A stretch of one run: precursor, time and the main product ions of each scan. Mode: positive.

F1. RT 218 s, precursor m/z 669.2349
121.0284	999
531.2014	510
140.0682	478
133.0284	377
349.1071	251
165.0548	220
351.1230	203
381.1339	199
532.2050	180
366.1466	161
137.0600	147
321.1105	127
131.0493	118
335.1279	96
367.1539	90
350.1118	83
167.0701	79
291.1004	71
319.0960	61
338.1141	59
306.0879	56
307.0952	55
353.1386	52
352.1306	52
499.1743	51
320.1028	50
305.1165	47
191.0699	46

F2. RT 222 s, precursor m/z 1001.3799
163.0753	999
167.0703	901
131.0492	559
181.0495	506
191.0703	481
137.0597	380
209.0806	261
161.0597	209
151.0391	197
417.1549	169
205.0472	156
173.0597	154
149.0598	152
151.0753	148
177.0543	145
205.0859	138
179.0702	119
193.0857	115
207.0646	113
103.0544	112
175.0751	98
217.0856	94
233.0807	93
297.1107	91
357.1339	90
203.0705	89
339.1211	86
387.1448	85

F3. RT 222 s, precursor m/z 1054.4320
167.0703	999
207.0652	835
417.1541	636
181.0495	546
209.0809	530
191.0702	495
137.0596	410
173.0598	232
177.0545	214
357.1331	213
149.0596	206
181.0856	175
297.1115	168
233.0804	161
387.1440	157
235.0958	155
203.0700	136
163.0752	131
325.1059	126
418.1575	121
327.1207	113
179.0697	110
161.0594	108
151.0753	108
283.0958	107
265.0855	105
205.0865	104
245.0815	101

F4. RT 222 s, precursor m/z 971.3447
167.0703	999
137.0597	691
297.1114	666
181.0495	600
207.0651	578
191.0701	537
265.0854	536
209.0808	422
277.0849	341
205.0470	337
175.0365	257
121.0284	232
177.0549	226
417.1553	222
283.0952	204
327.1236	182
309.1112	180
173.0599	175
149.0597	171
237.0910	158
163.0758	149
161.0601	149
175.0757	144
325.1086	142
131.0490	138
193.0864	136
107.0491	123
153.0547	121

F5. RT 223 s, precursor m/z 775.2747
167.0703	999
191.0702	711
181.0495	700
137.0596	527
205.0474	490
232.0705	237
357.1340	202
131.0490	191
209.0802	181
339.1229	169
205.0857	167
203.0703	164
149.0596	157
163.0754	155
175.0753	149
177.0545	144
161.0599	142
429.1525	139
173.0595	134
175.0366	132
151.0388	130
153.0544	123
307.0957	119
321.1101	118
295.0951	116
233.0808	115
151.0756	106
387.1440	106

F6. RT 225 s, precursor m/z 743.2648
323.0912	999
153.0547	975
205.0473	871
355.1178	779
137.0598	519
167.0704	357
295.0961	304
121.0285	224
324.0954	203
283.0956	200
245.0809	199
111.0442	181
325.1071	181
307.0960	179
267.1012	174
181.0496	169
356.1219	159
327.1220	147
191.0703	143
309.1104	138
125.0597	130
265.0857	130
340.1293	126
277.0849	126
173.0597	125
161.0600	121
337.1066	120
203.0702	119

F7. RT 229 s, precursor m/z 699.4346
369.1937	999
387.2054	226
370.1967	186
269.1059	131
229.0748	125
353.2302	110
351.1830	110
121.0285	96
333.1727	80
247.0855	48
388.2088	38
368.2161	31
354.2337	28
367.2146	27
699.4391	27
251.0944	25
287.1149	24
241.1114	22
191.0703	21

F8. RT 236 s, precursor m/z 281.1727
281.1721	999
145.1012	114
81.0700	93
95.0856	81
93.0700	79
79.0545	76
105.0699	72
57.0340	68
109.0648	66
121.1011	65
67.0546	62
69.0702	61
119.0855	61
91.0543	59
147.1169	58
191.1070	54
143.0703	52
107.0856	47
199.1483	42
171.1166	41
245.1535	40
123.0803	38
263.1279	38
133.1011	37
149.0966	37
99.0804	36
71.0860	35
97.0647	34

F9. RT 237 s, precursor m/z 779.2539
181.0497	999
167.0704	638
397.1286	608
121.0285	480
365.1024	438
385.1288	236
233.0807	163
235.0965	154
398.1325	143
245.0807	137
337.1073	127
173.0598	126
415.1393	126
107.0492	121
366.1066	112
387.1440	99
137.0595	96
182.0533	86
177.0549	78
641.2231	72
322.0831	67
205.0859	65
207.0653	62
353.1030	60
416.1447	59
369.1335	57
191.0705	56
225.0756	54

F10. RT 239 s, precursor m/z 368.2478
337.1068	999
309.1112	153
291.1010	142
333.2053	124
269.1897	108
287.1998	108
319.0961	95
315.1948	91
209.1149	86
265.0855	79
107.0842	63
95.0843	63
133.1012	63
109.0998	54
338.1144	50
335.0917	49
199.1481	49
139.1117	48
125.0961	47
277.2148	46
93.0688	46
81.0688	46
67.0536	44
121.1011	42
307.0955	42
259.2060	42
241.1953	41
293.0808	41

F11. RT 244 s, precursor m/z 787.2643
167.0705	999
440.1435	375
181.0497	313
191.0707	290
205.0469	276
417.1553	262
232.0709	256
173.0600	185
121.0285	179
369.1329	121
370.1409	85
355.1168	85
168.0739	77
193.0859	76
231.0627	71
137.0595	71
107.0493	70
161.0597	62
163.0392	61
153.0543	60
179.0705	60
233.0788	59
217.0466	59
439.1354	56
205.0866	50
207.0655	48
369.0926	48
425.1249	48

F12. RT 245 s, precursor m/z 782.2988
121.0285	999
191.0703	551
181.0496	306
167.0704	234
192.0739	68
122.0318	63
609.2314	59
131.0489	55
263.0915	54
161.0599	50
577.2083	49
331.1167	47
163.0753	45
209.0813	43
417.1531	38
193.0869	36
399.1439	36
233.0810	34
182.0535	34
385.1291	32
207.0652	29
329.1010	27
357.1340	27
195.0658	26
177.0547	24
245.0809	24
107.0492	23
205.0867	23

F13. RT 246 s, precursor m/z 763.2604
167.0704	999
121.0285	801
181.0497	530
417.1545	350
191.0702	304
177.0547	286
209.0811	239
207.0655	216
173.0601	200
161.0598	146
233.0806	112
195.0654	99
149.0597	94
205.0852	93
168.0739	93
387.1453	91
193.0855	87
235.0964	79
137.0595	79
418.1568	73
367.1180	72
179.0702	69
131.0492	60
208.0711	60
121.0648	57
151.0755	52
140.0683	52
217.0865	52

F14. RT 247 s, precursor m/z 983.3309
205.0474	999
175.0367	512
167.0703	337
207.0652	172
181.0500	146
121.0284	94
191.0702	84
206.0511	77
232.0711	75
161.0596	58
137.0594	57
176.0395	55
177.0543	53
175.0751	53
627.6248	50
204.0388	49
815.4385	46
345.7539	45
118.0439	44
438.0056	43
233.0777	43
501.0569	42
510.0242	42
694.4497	41
127.8333	40
96.0112	39
218.0538	38
210.2031	37

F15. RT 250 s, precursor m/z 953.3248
205.0474	999
175.0370	363
167.0710	357
207.0652	324
191.0701	291
121.0285	264
181.0493	114
137.0594	105
206.0511	88
429.1531	85
161.0603	81
179.0709	70
245.0794	65
367.1176	57
835.4088	54
583.5162	54
153.0548	50
149.0591	49

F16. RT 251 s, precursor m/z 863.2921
335.0913	999
367.1179	438
336.0951	217
307.0959	154
289.0854	138
137.0599	96
261.0907	88
327.1232	84
368.1201	82
121.0287	70
317.0805	70
339.1219	52
177.0543	50
337.1065	47
308.1008	44
278.0924	40
290.0906	40
167.0702	38
318.0872	36
292.0725	35
279.1008	34
305.0815	34
351.1229	33
340.1275	33
357.1332	30
247.0747	30
219.0813	30
203.0696	28

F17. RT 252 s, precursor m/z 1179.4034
205.0475	999
175.0366	636
207.0653	584
167.0702	492
181.0493	330
161.0598	306
121.0283	301
191.0697	275
209.0812	120
137.0593	110
232.0712	107
193.0865	92
245.0786	91
354.2226	79
429.1501	78
370.3203	76
1152.4583	72
179.0695	71
475.2756	67
602.7214	64

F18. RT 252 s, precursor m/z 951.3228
205.0473	999
121.0284	312
167.0699	275
161.0600	125
207.0650	114
181.0491	94
137.0595	87
175.0371	77
191.0708	77
418.3301	72
263.0962	71
208.0678	66
332.9461	64
940.3783	64
774.2615	64
307.0038	63
387.1425	58
149.0587	57

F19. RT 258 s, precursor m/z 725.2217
725.2206	999
390.1084	222
391.1147	186
360.0964	185
528.1389	151
337.1065	125
367.1182	119
375.0829	105
361.1046	100
167.0707	97
529.1440	90
587.1906	74
353.2309	67
319.0974	53
137.0596	31
177.0536	31
121.0283	30
359.0891	29
305.0822	28
91.9252	26
140.0689	25
369.1320	25
215.0705	23
191.0701	23
125.0961	21
368.1228	21
325.1065	21
184.0735	20

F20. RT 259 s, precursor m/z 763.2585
121.0285	999
181.0497	932
191.0704	657
167.0705	633
207.0653	303
345.0970	154
173.0597	144
205.0864	140
161.0598	125
122.0318	110
177.0548	108
182.0534	102
179.0705	101
131.0494	98
189.0911	98
175.0757	95
217.0859	91
233.0808	91
163.0751	88
192.0735	82
219.1018	78
81.0338	76
208.0721	76
329.1021	74
235.0963	68
107.0490	67
203.0703	66
443.1713	65

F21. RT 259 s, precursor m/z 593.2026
335.0913	999
367.1179	393
336.0954	262
307.0957	169
289.0851	160
365.1017	154
261.0909	99
368.1217	95
317.0796	89
121.0284	50
125.0963	49
308.1008	49
227.1276	44
305.0802	42
109.1013	42
81.0701	39
366.1050	38
292.0725	37
293.2112	35
95.0855	35
293.0797	34
306.0862	33
264.0775	32
278.0933	31
247.0742	31
107.0855	30
177.0547	30
189.1118	30

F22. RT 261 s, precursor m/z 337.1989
337.1978	999
85.0649	307
107.0856	272
189.1273	259
277.2157	253
81.0700	252
167.1070	243
95.0855	217
113.0598	203
109.1012	196
93.0699	195
295.2265	187
83.0857	171
125.0961	167
291.1945	159
319.1902	156
121.1012	153
67.0547	152
111.0804	145
149.0963	145
133.1011	143
119.0859	139
97.1013	137
161.1329	136
105.0698	129
99.0805	128
301.1789	127
137.0964	124

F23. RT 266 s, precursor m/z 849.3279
205.0474	999
439.1746	557
429.1530	386
415.1361	376
216.0765	333
218.0552	233
229.0838	228
232.0703	218
215.0680	205
189.0515	157
440.1797	84
233.0789	74
430.1527	70
121.0286	68
206.0504	67
416.1389	55
181.0503	47
684.1690	46
177.0538	46
422.3686	45
249.0730	45
639.2490	44
472.6929	44
219.0620	40
217.0819	40
245.0795	38
93.0989	35
51.9714	34

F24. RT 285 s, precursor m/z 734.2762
177.0548	999
131.0493	297
145.0285	284
163.0755	159
178.0581	92
149.0598	33
146.0319	29
335.2195	25
132.0524	24
103.0542	23
117.0336	23

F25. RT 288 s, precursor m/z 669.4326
357.2017	999
335.2191	183
358.2051	163
217.0812	62
336.2213	36
229.0818	29
231.0974	21

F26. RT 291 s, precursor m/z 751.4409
437.1937	999
438.1972	436
131.0493	159
177.0547	92
337.2350	55
163.0757	48
439.1999	48
161.0597	43
178.0587	22

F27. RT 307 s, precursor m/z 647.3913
333.2034	999
334.2068	187
315.1952	140
337.1769	44
187.1119	40
316.1988	39

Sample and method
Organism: Mus musculus
Mass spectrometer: Q Exactive
Preparation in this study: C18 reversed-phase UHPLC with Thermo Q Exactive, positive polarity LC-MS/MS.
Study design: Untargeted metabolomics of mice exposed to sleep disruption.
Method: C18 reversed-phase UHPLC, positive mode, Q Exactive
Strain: C57BL/6N
Treatment: sleep disruption (group not specified)
Dataset: ONR MouseStudy
Accession: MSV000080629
